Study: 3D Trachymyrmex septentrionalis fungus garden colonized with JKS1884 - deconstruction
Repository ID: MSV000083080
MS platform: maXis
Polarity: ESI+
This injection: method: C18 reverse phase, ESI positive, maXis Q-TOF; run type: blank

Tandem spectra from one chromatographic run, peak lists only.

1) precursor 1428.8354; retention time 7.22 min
184.0592, 60 / 261.0399, 95 / 682.6341, 999 / 683.5446, 47
683.6325, 691 / 684.6486, 231 / 700.6330, 58 / 747.4896, 47
788.5406, 71 / 806.5731, 138 / 807.5546, 60 / 942.6570, 122
943.6753, 48

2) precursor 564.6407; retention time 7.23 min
109.0860, 33 / 112.0794, 29 / 184.0710, 29 / 201.1318, 31
256.2944, 24 / 263.1276, 24 / 285.3113, 24 / 293.1254, 23
311.2874, 32 / 435.2189, 28 / 445.8115, 24 / 474.6598, 30
562.1630, 23 / 564.6428, 999

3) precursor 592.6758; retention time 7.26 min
115.0444, 30 / 205.0568, 27 / 313.2655, 31 / 340.3827, 22
431.2551, 30 / 490.7931, 20 / 497.3742, 31 / 590.6544, 30
592.6761, 999

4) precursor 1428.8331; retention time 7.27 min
184.0726, 67 / 682.6328, 999 / 683.6389, 349 / 684.6433, 101
780.5407, 41 / 807.5895, 44 / 942.6672, 102 / 943.6550, 74
944.6782, 67 / 1105.7397, 47

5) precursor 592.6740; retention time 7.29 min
213.9526, 25 / 263.1289, 40 / 268.1189, 25 / 306.2076, 27
312.3202, 20 / 352.3444, 27 / 592.6721, 999

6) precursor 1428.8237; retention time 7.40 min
184.0709, 110 / 326.2378, 45 / 682.6376, 999 / 683.6409, 610
684.6465, 121 / 685.6399, 57 / 780.5338, 47 / 806.5688, 75
808.5652, 43 / 844.6832, 61 / 864.5098, 41 / 942.6715, 228
943.6772, 146 / 944.6769, 54

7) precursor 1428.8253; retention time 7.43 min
184.0727, 56 / 261.0392, 147 / 437.1945, 41 / 682.6313, 999
683.5555, 49 / 683.6360, 505 / 684.6429, 123 / 685.6288, 44
700.6691, 44 / 806.6112, 42 / 807.5909, 77 / 845.7001, 46
942.6771, 130 / 943.6680, 122 / 944.6742, 54

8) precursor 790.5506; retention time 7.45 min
184.0727, 999 / 185.0775, 191 / 186.0764, 128 / 265.2515, 95
339.2888, 76 / 352.2844, 46 / 603.5335, 601 / 604.5380, 263
605.5412, 90 / 788.5237, 69

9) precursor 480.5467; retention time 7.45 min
201.2432, 38 / 226.0447, 34 / 253.0447, 48 / 256.2984, 49
291.1841, 46 / 384.2062, 35 / 480.5493, 999

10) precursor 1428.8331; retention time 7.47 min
261.0362, 91 / 423.0897, 73 / 664.6251, 44 / 666.6494, 41
682.5592, 56 / 682.6328, 999 / 683.5778, 47 / 683.6339, 435
684.6347, 157 / 689.5594, 44 / 700.6403, 60 / 701.6346, 41
780.5569, 47 / 781.5469, 46 / 784.5948, 45 / 806.5728, 117
807.5748, 44 / 844.6756, 96 / 942.6611, 200 / 943.6578, 90

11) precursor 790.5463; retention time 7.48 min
95.0872, 42 / 184.0729, 999 / 185.0760, 258 / 186.0773, 109
247.2384, 42 / 265.2523, 117 / 339.2882, 69 / 352.2845, 57
603.5332, 538 / 604.5392, 240 / 605.5402, 69 / 788.5151, 66

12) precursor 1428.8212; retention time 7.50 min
184.0756, 57 / 261.0337, 65 / 666.6534, 53 / 682.6346, 999
683.6366, 337 / 684.6479, 104 / 806.5684, 49 / 807.5815, 50
942.6327, 49 / 942.6854, 105 / 943.6629, 90 / 944.6797, 52

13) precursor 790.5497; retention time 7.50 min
109.1021, 44 / 184.0732, 999 / 185.0752, 274 / 186.0761, 149
265.2507, 89 / 266.2521, 43 / 339.2920, 41 / 352.2833, 50
603.5342, 654 / 604.5386, 360 / 605.5378, 116 / 788.5255, 76

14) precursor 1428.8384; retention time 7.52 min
682.6328, 999 / 683.6332, 365 / 684.6309, 82 / 806.5839, 95
807.5804, 43 / 845.6833, 48 / 942.6683, 141 / 943.6538, 87

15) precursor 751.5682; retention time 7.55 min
125.0028, 53 / 136.1166, 42 / 146.9800, 92 / 164.0057, 80
184.0725, 999 / 185.0750, 183 / 568.5165, 218 / 569.5239, 68
613.5508, 66 / 692.4849, 93 / 692.5172, 102 / 693.5157, 95
707.4955, 54 / 708.5051, 56 / 751.5668, 49

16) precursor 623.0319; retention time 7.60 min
125.9920, 56 / 269.9341, 50 / 287.9459, 54 / 289.9409, 80
290.9246, 45 / 291.9374, 58 / 309.9483, 52 / 329.9578, 60
331.9541, 119 / 333.9514, 47 / 351.9591, 76 / 353.9544, 57
373.9638, 55 / 391.9707, 51 / 393.9688, 243 / 395.9615, 47
413.9747, 179 / 415.9722, 159 / 455.9878, 202 / 457.9850, 75
475.9927, 246 / 477.9887, 417 / 478.9870, 49 / 540.0056, 999
541.0103, 132 / 558.0168, 366 / 559.0157, 55 / 623.0300, 923

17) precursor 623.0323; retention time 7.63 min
204.9723, 45 / 269.9364, 59 / 287.9466, 51 / 289.9417, 67
291.9388, 47 / 329.9588, 45 / 331.9531, 126 / 351.9590, 98
373.9635, 52 / 393.9699, 258 / 395.9632, 47 / 413.9765, 154
415.9721, 141 / 455.9876, 208 / 457.9823, 57 / 475.9928, 243
477.9880, 384 / 478.9884, 64 / 540.0060, 999 / 541.0103, 147
558.0171, 346 / 559.0232, 53 / 623.0314, 910

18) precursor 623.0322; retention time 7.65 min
269.9368, 47 / 287.9453, 54 / 289.9406, 64 / 290.9257, 61
311.9458, 44 / 329.9572, 57 / 331.9521, 131 / 333.9492, 42
351.9599, 114 / 373.9642, 57 / 393.9680, 270 / 395.9681, 59
413.9764, 166 / 415.9729, 160 / 455.9877, 190 / 457.9846, 57
475.9941, 269 / 477.9888, 431 / 478.9843, 64 / 540.0065, 999
541.0099, 107 / 558.0187, 393 / 620.7031, 58 / 623.0327, 909

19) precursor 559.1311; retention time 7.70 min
223.0619, 78 / 224.0657, 30 / 225.0444, 43 / 226.0430, 32
227.0413, 24 / 228.0377, 8 / 229.0163, 12 / 266.9961, 12
282.0612, 10 / 283.0506, 11 / 285.0098, 28 / 286.0130, 14
287.0069, 38 / 288.0005, 13 / 299.0638, 23 / 300.0663, 26
301.0574, 45 / 302.0601, 22 / 303.0305, 9 / 305.0275, 12
306.0234, 16 / 356.0708, 15 / 357.0672, 37 / 358.0689, 25
361.0301, 9 / 373.0898, 12 / 375.0760, 11 / 559.1309, 999

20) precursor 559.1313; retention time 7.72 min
113.1174, 10 / 168.0618, 12 / 223.0633, 42 / 224.0616, 26
225.0502, 65 / 225.0562, 78 / 226.0424, 34 / 227.0432, 19
228.0414, 14 / 268.0005, 10 / 268.9979, 11 / 283.0542, 19
285.0091, 31 / 286.0059, 12 / 287.0064, 59 / 288.0102, 20
299.0553, 33 / 300.0667, 27 / 301.0555, 88 / 302.0570, 17
304.0242, 14 / 305.0168, 13 / 355.0662, 25 / 356.0646, 17
357.0658, 84 / 358.0764, 33 / 359.0682, 17 / 559.1303, 999

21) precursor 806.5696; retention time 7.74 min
95.0857, 44 / 120.9687, 45 / 133.1009, 44 / 135.1195, 49
146.9808, 999 / 164.9900, 78 / 184.0716, 420 / 207.9965, 220
467.2566, 47 / 526.3275, 42 / 601.5228, 289 / 602.5375, 123
603.5229, 54 / 623.5035, 648 / 624.5001, 242 / 625.5098, 70
747.4237, 53 / 747.4943, 385 / 748.5016, 134 / 749.4968, 63
806.5696, 340

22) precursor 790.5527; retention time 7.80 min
184.0730, 999 / 185.0753, 176 / 186.0774, 92 / 265.2501, 75
339.2859, 41 / 350.2686, 55 / 352.2834, 44 / 603.5356, 678
604.5388, 373 / 605.5419, 88 / 788.5170, 73

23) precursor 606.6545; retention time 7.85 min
97.1015, 50 / 139.1109, 55 / 151.0812, 52 / 165.1656, 51
267.2641, 129 / 282.2842, 44 / 296.3252, 103 / 302.3043, 63
303.1851, 64 / 324.3325, 51 / 340.3857, 55 / 350.7049, 50
354.3450, 56 / 377.3508, 58 / 451.1216, 52 / 590.6091, 49
604.4631, 59 / 604.6428, 74 / 606.6534, 999

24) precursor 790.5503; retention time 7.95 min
184.0732, 999 / 185.0756, 162 / 186.0764, 67 / 265.2508, 62
339.2907, 41 / 341.3066, 47 / 352.2827, 56 / 603.5340, 827
604.5379, 350 / 605.5390, 127 / 788.5209, 50

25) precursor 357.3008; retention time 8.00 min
124.9983, 73 / 184.0724, 999 / 185.0727, 43 / 206.1887, 424
207.1904, 96 / 208.2026, 160 / 234.2197, 121 / 236.2396, 92
340.3546, 53

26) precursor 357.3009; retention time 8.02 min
124.9989, 64 / 184.0728, 999 / 185.0741, 90 / 206.1881, 388
208.2039, 188 / 234.2214, 47

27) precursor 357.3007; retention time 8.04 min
108.0778, 56 / 124.9998, 54 / 184.0714, 999 / 206.1893, 445
207.1954, 58 / 208.2048, 409 / 209.2086, 77 / 237.2457, 41
340.3555, 52 / 355.2345, 42

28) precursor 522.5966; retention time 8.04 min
109.0642, 20 / 202.1101, 30 / 208.2041, 18 / 239.2367, 42
254.2878, 19 / 268.2718, 18 / 268.2954, 58 / 270.3160, 59
282.3045, 34 / 296.3009, 19 / 296.3295, 31 / 297.3316, 21
439.2649, 20 / 506.5663, 19 / 520.5786, 85 / 522.5918, 999

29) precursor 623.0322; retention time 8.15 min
289.9427, 83 / 291.9379, 41 / 331.9549, 109 / 333.9505, 46
351.9617, 90 / 353.9555, 69 / 373.9649, 40 / 393.9698, 238
395.9667, 47 / 413.9758, 137 / 415.9698, 142 / 455.9878, 198
457.9832, 66 / 475.9932, 239 / 477.9882, 376 / 478.9853, 53
540.0052, 999 / 541.0095, 101 / 558.0184, 334 / 620.7054, 140
623.0336, 844

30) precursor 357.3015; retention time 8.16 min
125.0006, 74 / 184.0721, 999 / 185.0743, 44 / 206.1893, 209
207.1899, 41 / 208.2044, 379

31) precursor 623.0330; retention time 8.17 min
125.9907, 49 / 287.9488, 48 / 289.9453, 95 / 291.9373, 64
331.9536, 117 / 333.9490, 57 / 351.9600, 99 / 353.9555, 40
373.9642, 46 / 393.9692, 257 / 395.9622, 52 / 413.9760, 170
415.9703, 118 / 455.9873, 201 / 457.9838, 65 / 475.9937, 245
477.9885, 404 / 540.0068, 999 / 541.0085, 102 / 558.0177, 312
559.0192, 50 / 620.7113, 143 / 623.0331, 978

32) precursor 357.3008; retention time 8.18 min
184.0729, 999 / 185.0717, 47 / 206.1892, 245 / 208.2057, 450
209.2104, 75

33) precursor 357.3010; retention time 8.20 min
184.0727, 999 / 185.0757, 64 / 206.1911, 233 / 208.2057, 404
209.2099, 115

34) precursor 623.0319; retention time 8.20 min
125.9916, 50 / 269.9352, 43 / 287.9483, 47 / 289.9402, 53
291.9375, 56 / 331.9534, 112 / 351.9591, 75 / 373.9626, 66
393.9689, 203 / 413.9748, 116 / 415.9709, 140 / 455.9860, 182
457.9824, 66 / 475.9917, 230 / 477.9880, 376 / 478.9873, 48
540.0049, 999 / 541.0104, 85 / 558.0173, 288 / 559.0184, 46
620.7056, 246 / 623.0322, 939

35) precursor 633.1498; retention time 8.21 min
167.0551, 18 / 223.0631, 63 / 224.0649, 47 / 225.0459, 48
226.0432, 18 / 227.0396, 28 / 285.0104, 38 / 286.0076, 20
287.0097, 43 / 288.0071, 18 / 299.0624, 60 / 300.0618, 38
301.0598, 62 / 302.0593, 14 / 303.0174, 21 / 305.0138, 13
355.0683, 52 / 356.0706, 63 / 357.0684, 105 / 358.0674, 42
359.0303, 16 / 359.0692, 14 / 360.0269, 26 / 361.0257, 39
362.0216, 13 / 373.0923, 18 / 375.0781, 13 / 633.1495, 999

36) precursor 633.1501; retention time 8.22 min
167.0547, 12 / 223.0642, 59 / 224.0615, 22 / 225.0567, 59
226.0428, 24 / 227.0410, 36 / 285.0085, 44 / 286.0113, 40
287.0058, 44 / 288.0056, 12 / 299.0603, 66 / 300.0577, 48
301.0606, 74 / 302.0607, 15 / 303.0154, 19 / 305.0138, 16
355.0690, 45 / 356.0685, 62 / 357.0678, 102 / 358.0638, 37
359.0304, 21 / 360.0294, 17 / 361.0240, 36 / 362.0271, 11
373.1035, 18 / 374.0815, 13 / 431.0882, 13 / 633.1509, 999

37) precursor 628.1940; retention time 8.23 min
167.0546, 131 / 223.0636, 741 / 224.0651, 129 / 225.0438, 404
226.0452, 62 / 227.0391, 62 / 239.0934, 52 / 266.9967, 93
268.9805, 44 / 281.0498, 110 / 285.0106, 574 / 286.0121, 117
287.0034, 51 / 299.0611, 782 / 300.0609, 202 / 301.0609, 86
302.0607, 49 / 303.0202, 155 / 341.0175, 56 / 355.0688, 999
356.0708, 315 / 357.0651, 205 / 359.0264, 329 / 360.0275, 90
361.0233, 50 / 371.0977, 67 / 373.0797, 140 / 429.0852, 75

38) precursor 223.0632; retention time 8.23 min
114.9499, 270 / 121.0277, 285 / 132.9609, 305 / 155.0138, 320
155.9697, 490 / 167.0322, 395 / 190.9809, 320 / 207.0324, 634
209.0162, 999 / 210.0070, 330 / 211.0069, 290

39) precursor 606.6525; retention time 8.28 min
97.1050, 25 / 137.1331, 28 / 169.0845, 28 / 211.2114, 25
267.2640, 54 / 268.2754, 32 / 282.3112, 19 / 296.3341, 107
323.3258, 34 / 324.3203, 20 / 326.3569, 27 / 352.3895, 82
353.4001, 27 / 354.3678, 28 / 438.1744, 31 / 532.3331, 23
590.6568, 63 / 591.6618, 36 / 601.3401, 24 / 604.6877, 49
606.6526, 999

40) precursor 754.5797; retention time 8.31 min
146.9831, 117 / 184.0723, 999 / 330.2755, 47 / 570.5198, 325
571.5260, 99 / 613.5564, 166 / 614.5512, 66 / 694.5125, 160
695.5100, 69

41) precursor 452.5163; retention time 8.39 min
149.1298, 12 / 181.0749, 16 / 189.0130, 54 / 191.0288, 14
198.2253, 15 / 200.2383, 21 / 300.3252, 206 / 301.1379, 103
301.3267, 30 / 302.1400, 25 / 326.3764, 14 / 340.3941, 18
342.1646, 25 / 413.2680, 200 / 414.2641, 36 / 452.5173, 999

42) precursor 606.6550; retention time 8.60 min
213.1254, 17 / 266.2453, 17 / 267.2465, 24 / 267.2690, 42
268.2716, 21 / 269.1276, 20 / 269.3100, 17 / 270.3183, 18
284.3354, 22 / 285.3315, 18 / 294.3240, 17 / 296.2983, 17
296.3261, 46 / 297.3374, 19 / 298.3074, 21 / 323.3412, 24
327.3782, 22 / 338.3766, 21 / 340.3827, 19 / 352.3886, 47
403.2595, 17 / 437.1934, 18 / 590.6580, 51 / 603.5380, 38
604.4164, 21 / 604.5308, 25 / 604.6701, 38 / 606.6566, 999

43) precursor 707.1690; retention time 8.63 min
167.0562, 21 / 223.0625, 59 / 224.0641, 26 / 225.0461, 32
226.0422, 16 / 227.0429, 14 / 285.0092, 35 / 286.0090, 19
287.0067, 22 / 299.0607, 63 / 300.0618, 39 / 301.0588, 56
355.0687, 77 / 356.0698, 73 / 357.0699, 99 / 358.0692, 34
359.0283, 44 / 360.0286, 39 / 361.0273, 51 / 362.0273, 14
371.1045, 14 / 372.1031, 14 / 373.0990, 24 / 375.0783, 14
429.0879, 14 / 430.0910, 15 / 431.0867, 21 / 707.1694, 999

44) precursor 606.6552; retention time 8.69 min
106.0741, 15 / 111.1194, 18 / 124.1266, 17 / 133.1029, 15
147.0796, 19 / 165.1237, 16 / 192.1818, 17 / 206.0389, 17
267.2690, 68 / 268.2733, 18 / 268.2965, 29 / 282.3141, 19
296.3294, 68 / 298.3397, 23 / 300.3216, 16 / 310.1739, 17
322.8251, 15 / 323.3340, 55 / 324.3339, 19 / 340.3902, 27
352.3872, 81 / 356.4040, 24 / 545.5535, 17 / 590.6479, 54
604.3770, 19 / 604.4452, 16 / 604.6422, 65 / 606.6520, 999

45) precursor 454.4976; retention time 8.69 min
282.3129, 76 / 300.3256, 999 / 301.3290, 229 / 452.5196, 579

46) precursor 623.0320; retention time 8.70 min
125.9900, 46 / 167.9998, 42 / 269.9341, 49 / 289.9441, 61
290.9253, 45 / 291.9386, 54 / 309.9525, 42 / 329.9559, 54
331.9533, 139 / 351.9606, 104 / 353.9553, 60 / 373.9629, 78
391.9738, 41 / 393.9689, 241 / 395.9664, 50 / 413.9792, 153
415.9729, 139 / 455.9879, 238 / 457.9827, 58 / 475.9922, 250
477.9889, 442 / 478.9882, 65 / 540.0059, 999 / 541.0073, 136
558.0172, 326 / 559.0223, 59 / 620.7071, 448 / 623.0319, 992

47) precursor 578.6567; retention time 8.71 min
113.0572, 18 / 167.0616, 16 / 171.1123, 23 / 185.0513, 16
207.0318, 16 / 225.0422, 19 / 239.2378, 19 / 250.0665, 18
265.1248, 21 / 267.2706, 24 / 268.2677, 19 / 268.3021, 39
270.3122, 83 / 271.3132, 20 / 284.3281, 32 / 295.3104, 21
296.3254, 31 / 297.3311, 17 / 299.0638, 40 / 300.3259, 44
302.1864, 18 / 310.3409, 18 / 312.3595, 16 / 324.3648, 39
326.3757, 48 / 340.4058, 32 / 576.6400, 98 / 578.6547, 999

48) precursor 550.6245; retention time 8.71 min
95.0780, 18 / 97.1057, 13 / 98.0926, 15 / 267.2666, 102
267.9173, 13 / 268.2741, 36 / 270.3101, 15 / 271.3309, 17
282.2815, 17 / 282.3127, 15 / 284.3293, 64 / 285.3319, 18
295.2608, 14 / 296.2680, 15 / 296.3296, 259 / 297.2574, 17
297.3357, 44 / 298.3443, 14 / 300.3200, 24 / 326.3833, 13
353.2562, 13 / 356.3933, 18 / 373.1387, 14 / 494.0212, 15
534.6036, 64 / 535.6008, 37 / 548.6151, 54 / 550.6241, 999

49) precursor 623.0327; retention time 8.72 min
204.9717, 41 / 269.9363, 45 / 287.9453, 48 / 289.9418, 60
311.9452, 41 / 329.9594, 46 / 331.9522, 108 / 351.9620, 60
353.9574, 46 / 373.9655, 50 / 393.9702, 229 / 395.9689, 53
411.9807, 42 / 413.9749, 158 / 415.9721, 149 / 455.9887, 206
457.9839, 61 / 475.9938, 262 / 477.9895, 360 / 478.9861, 56
540.0063, 999 / 541.0085, 119 / 558.0161, 295 / 559.0229, 53
620.7070, 330 / 623.0323, 744

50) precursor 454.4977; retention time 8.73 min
282.3146, 41 / 300.3243, 999 / 301.3269, 174 / 452.5179, 390

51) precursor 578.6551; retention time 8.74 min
95.0875, 19 / 97.0983, 15 / 109.1020, 11 / 121.0980, 13
239.2377, 25 / 267.2703, 23 / 268.2677, 14 / 268.2984, 40
270.3142, 42 / 271.3188, 16 / 282.3126, 16 / 284.3288, 16
295.2988, 24 / 296.3326, 56 / 297.3322, 14 / 300.3247, 51
323.3291, 13 / 324.3625, 43 / 325.3633, 10 / 326.3418, 11
326.3792, 40 / 327.3824, 25 / 340.3929, 14 / 352.3921, 34
562.6240, 32 / 575.6315, 12 / 576.6376, 57 / 578.6572, 999
